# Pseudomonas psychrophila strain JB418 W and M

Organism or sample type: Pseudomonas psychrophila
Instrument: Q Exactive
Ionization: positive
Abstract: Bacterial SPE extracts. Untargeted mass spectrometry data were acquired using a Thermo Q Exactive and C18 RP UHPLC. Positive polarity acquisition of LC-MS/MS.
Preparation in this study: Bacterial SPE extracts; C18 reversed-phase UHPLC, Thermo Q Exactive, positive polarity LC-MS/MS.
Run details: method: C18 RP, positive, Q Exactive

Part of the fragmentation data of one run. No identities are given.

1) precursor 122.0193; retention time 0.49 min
60.9870 2
72.9375 3
78.9973 4
84.9598 1
90.9480 2
97.0078 20
99.0034 5
104.0089 3
120.0238 1
122.0194 100

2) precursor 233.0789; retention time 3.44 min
53.0418 5
88.0217 16
94.0358 6
116.0168 12
130.0654 8
159.1170 7
205.0795 8
205.1210 8
233.0785 100

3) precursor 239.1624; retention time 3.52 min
53.0466 5
91.8654 5
100.1138 6
111.0440 9
121.1011 11
123.0808 16
163.1126 6
180.1077 6
229.7551 6
239.1622 100

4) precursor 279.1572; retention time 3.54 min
120.0811 18
139.8453 4
168.0093 3
221.1155 55
240.8691 3
279.1570 100

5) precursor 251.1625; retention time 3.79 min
91.8681 8
123.0417 18
132.0687 3
137.0573 6
142.8630 3
144.8977 3
193.0836 8
193.1203 66
222.2623 3
251.1623 100

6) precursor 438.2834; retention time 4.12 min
70.0655 12
72.0814 4
84.0446 5
90.0930 4
123.0419 6
143.9602 4
321.8128 4
338.1957 5
378.2921 4
438.2830 100

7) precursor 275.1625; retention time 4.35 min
59.8871 3
111.0419 4
246.1229 12
275.1622 100

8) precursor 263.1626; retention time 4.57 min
64.9778 16
123.0415 7
138.1379 6
205.1201 7
263.1619 100

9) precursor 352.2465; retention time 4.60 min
82.9194 4
110.0973 4
116.0706 53
123.0417 8
237.1463 33
296.2020 5
324.2471 5
352.2466 100

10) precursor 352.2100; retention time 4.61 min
90.0624 6
91.8656 9
116.0708 67
142.8410 7
154.8401 8
214.1797 10
237.1114 8
237.1460 56
352.2096 100

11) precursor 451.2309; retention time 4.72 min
83.0493 6
117.0098 6
165.0313 5
175.0155 5
331.1310 13
395.1037 5
395.1682 10
451.2298 100

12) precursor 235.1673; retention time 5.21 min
69.9043 4
84.9599 21
119.0862 5
179.0700 6
212.9464 12
222.7927 5
230.9565 11
235.1670 100

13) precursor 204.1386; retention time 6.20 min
62.0932 2
84.9596 3
105.0530 3
113.9637 50
131.9745 21
189.1145 4
204.1385 100

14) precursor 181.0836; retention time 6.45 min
56.9653 30
97.9913 12
116.0019 9
116.9720 100
123.0417 31
123.0805 14
139.9874 29
140.0684 11
175.0279 8
181.0840 22

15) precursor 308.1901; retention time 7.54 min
56.9655 7
92.1044 6
104.8893 6
230.8011 7
267.1644 12
285.1738 100
286.1786 8
303.1851 63

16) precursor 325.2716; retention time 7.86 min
71.0860 5
180.1640 6
325.2714 100

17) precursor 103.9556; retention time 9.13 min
58.0657 10
60.0812 5
62.9295 100
67.0993 4

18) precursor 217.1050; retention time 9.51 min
62.0541 4
80.9482 17
97.8637 5
99.8961 5
217.1049 100

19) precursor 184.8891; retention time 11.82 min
97.1236 5
156.9762 9
184.8891 100
